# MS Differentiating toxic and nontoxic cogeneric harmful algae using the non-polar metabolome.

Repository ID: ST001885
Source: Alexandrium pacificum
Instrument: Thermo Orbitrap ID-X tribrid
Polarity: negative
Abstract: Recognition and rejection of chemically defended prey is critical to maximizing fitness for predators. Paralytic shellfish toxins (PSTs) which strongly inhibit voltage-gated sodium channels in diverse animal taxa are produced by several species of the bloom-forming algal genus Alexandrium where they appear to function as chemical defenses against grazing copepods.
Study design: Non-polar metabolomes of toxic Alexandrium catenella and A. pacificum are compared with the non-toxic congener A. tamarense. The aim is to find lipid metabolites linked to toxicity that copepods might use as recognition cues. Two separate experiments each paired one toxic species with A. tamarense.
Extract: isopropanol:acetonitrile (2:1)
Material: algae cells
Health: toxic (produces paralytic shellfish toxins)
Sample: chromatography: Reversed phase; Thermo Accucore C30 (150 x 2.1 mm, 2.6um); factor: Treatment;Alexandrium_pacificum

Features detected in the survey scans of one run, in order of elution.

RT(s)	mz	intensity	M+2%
367	655.496	5.8e5	-
367	883.667	5.7e5	19
367	847.631	1.3e5	-
368	693.531	5.9e5	10
368	629.547	3.9e5	-
368	566.551	1.7e5	-
368	819.672	1.7e5	-
368	654.500	1.5e5	-
368	419.032	1.4e5	-
368	1180.117	1.4e5	-
368	638.553	2.2e5	48
368	723.484	1.8e5	-
368	966.567	1.2e5	-
369	898.580	2.5e5	-
369	670.563	1.5e5	-
369	587.013	1.1e5	-
370	745.610	1.6e5	-
371	1579.131	2.7e5	67
371	1125.548	1.8e5	-
371	886.579	1.7e5	-
371	837.625	1.3e5	-
371	1079.558	5.8e5	27
371	810.556	5.0e5	21
371	599.529	4.0e5	35
371	1334.750	2.2e5	29
371	1978.143	2.0e5	95
371	1576.131	2.0e5	77
371	686.549	1.6e5	-
371	626.547	1.5e5	-
372	764.566	6.1e5	-
372	707.527	2.5e5	-
372	775.515	1.6e5	-
372	1023.694	1.2e5	-
372	1396.765	2.0e5	32
372	308.998	1.7e5	-
372	437.023	1.6e5	-
372	707.547	1.3e5	-
372	716.583	1.1e5	-
375	1321.329	4.6e5	96
375	935.518	2.4e5	-
375	959.699	1.8e5	-
375	501.036	1.1e5	-
375	535.511	1.1e5	-
375	358.994	1.6e5	-
376	259.002	1.7e5	-
376	715.646	1.3e5	-
376	695.546	1.4e5	-
377	996.676	3.0e5	30
377	828.657	1.3e5	-
377	1064.664	1.1e5	-
378	1073.709	2.5e5	-
378	771.615	2.2e5	-
378	765.600	1.6e5	-
378	817.657	1.8e5	-
378	1101.468	1.7e5	50
378	815.641	1.3e5	-
379	1003.485	6.8e5	42
379	825.531	3.4e5	-
379	1929.981	2.0e5	-
379	977.461	1.8e5	55
379	992.487	1.8e5	-
379	827.514	1.8e5	-
380	791.616	4.5e5	21
380	859.603	1.4e5	-
380	1656.028	1.1e5	-
380	440.998	1.1e5	-
380	947.663	1.1e5	-
381	756.547	2.4e5	-
381	774.634	2.1e5	-
381	905.593	1.6e5	-
381	1037.731	1.5e5	-
381	819.672	1.3e5	-
381	824.534	1.3e5	-
381	1033.724	1.1e5	-
381	731.528	1.5e5	-
381	509.459	1.3e5	-
381	467.014	1.2e5	-
382	813.598	2.6e5	-
382	991.494	1.5e5	-
383	1281.832	5.8e5	33
383	818.592	3.9e5	-
383	1147.746	3.4e5	33
383	341.004	2.0e5	-
383	851.641	1.7e5	-
383	729.661	1.3e5	-
385	1079.559	1.9e5	-
385	1108.817	1.2e5	-
385	773.630	3.8e5	-
385	1071.715	1.4e5	-
385	1031.439	1.2e5	-
386	815.626	3.5e5	-
386	1254.793	1.2e5	-
386	1014.572	5.6e5	-
386	1141.685	1.2e5	-
387	725.499	7.2e5	-
387	293.176	5.3e5	-
387	1210.005	4.9e5	48
387	859.667	4.4e5	17
387	1407.879	3.1e5	35
387	677.645	1.7e5	-
387	1307.848	1.6e5	-
387	173.435	1.6e5	-
387	1236.004	1.6e5	-
387	800.649	1.5e5	-
387	1033.438	1.3e5	-
387	763.718	1.2e5	-
387	747.687	1.2e5	-
387	1413.900	1.1e5	-
387	719.532	4.8e5	-
387	724.503	1.9e5	-
387	943.689	1.9e5	-
387	601.029	1.3e5	-
387	673.526	1.2e5	-
387	1666.962	1.1e5	-
388	927.469	5.4e5	46
388	901.693	3.4e5	-
388	613.505	3.0e5	-
388	1262.019	2.2e5	-
388	947.663	1.4e5	-
388	1235.023	1.2e5	-
388	719.583	6.3e5	-
388	1236.021	4.7e5	35
388	869.688	2.9e5	-
388	647.634	2.5e5	-
388	973.666	2.5e5	-
388	1047.715	2.4e5	87
388	761.703	2.3e5	-
388	619.567	2.2e5	-
388	174.956	1.8e5	-
388	467.448	1.5e5	-
388	551.542	1.5e5	-
388	1455.912	1.5e5	-
388	991.688	1.4e5	-
388	713.528	1.4e5	-
388	749.703	1.2e5	-
389	248.961	6.2e5	-
389	543.504	5.1e5	40
389	1288.035	3.4e5	29
389	629.491	2.4e5	-
389	745.708	2.3e5	-
389	750.519	1.9e5	-
389	1003.712	1.8e5	-
389	747.724	1.8e5	-
389	1041.704	1.6e5	-
389	579.535	1.5e5	-
389	563.540	1.5e5	-
389	923.662	1.4e5	-
389	959.684	1.2e5	-
389	1261.039	1.1e5	-
390	1001.506	6.4e5	-
390	705.677	6.3e5	16
390	925.693	6.0e5	13
390	743.677	5.5e5	-
390	1062.065	5.4e5	27
390	751.515	5.3e5	-
390	1262.037	5.1e5	27
390	755.539	3.5e5	37
390	745.599	2.6e5	-
390	945.704	2.3e5	-
390	941.673	2.1e5	-
390	973.679	2.1e5	-
390	808.578	1.8e5	-
390	481.463	1.5e5	-
390	1275.104	1.3e5	-
390	765.589	1.3e5	-
390	987.715	1.1e5	-
390	944.692	1.1e5	-
390	639.520	7.0e5	-
390	875.677	6.2e5	21
390	765.568	5.9e5	-
390	779.616	4.0e5	-
390	949.678	2.7e5	-
390	919.689	2.5e5	-
390	667.509	2.3e5	-
390	723.578	2.2e5	-
390	825.640	1.9e5	-
390	937.699	1.9e5	-
390	1149.058	1.8e5	-
390	621.519	1.8e5	-
390	993.704	1.6e5	-
390	969.704	1.3e5	-
390	1235.048	1.3e5	-
390	1011.715	1.1e5	-
391	809.575	6.6e5	12
391	801.662	5.9e5	18
391	921.704	3.2e5	-
391	799.646	2.5e5	-
391	1088.081	1.6e5	-
391	715.573	1.5e5	-
391	1012.674	1.3e5	-
391	417.017	1.2e5	-
391	709.543	5.2e5	-
391	877.608	3.8e5	-
391	623.573	3.5e5	-
391	1084.729	3.0e5	-
391	951.709	2.8e5	-
391	947.720	2.4e5	-
391	791.583	1.8e5	-
391	1042.708	1.5e5	-
391	1006.713	1.4e5	-
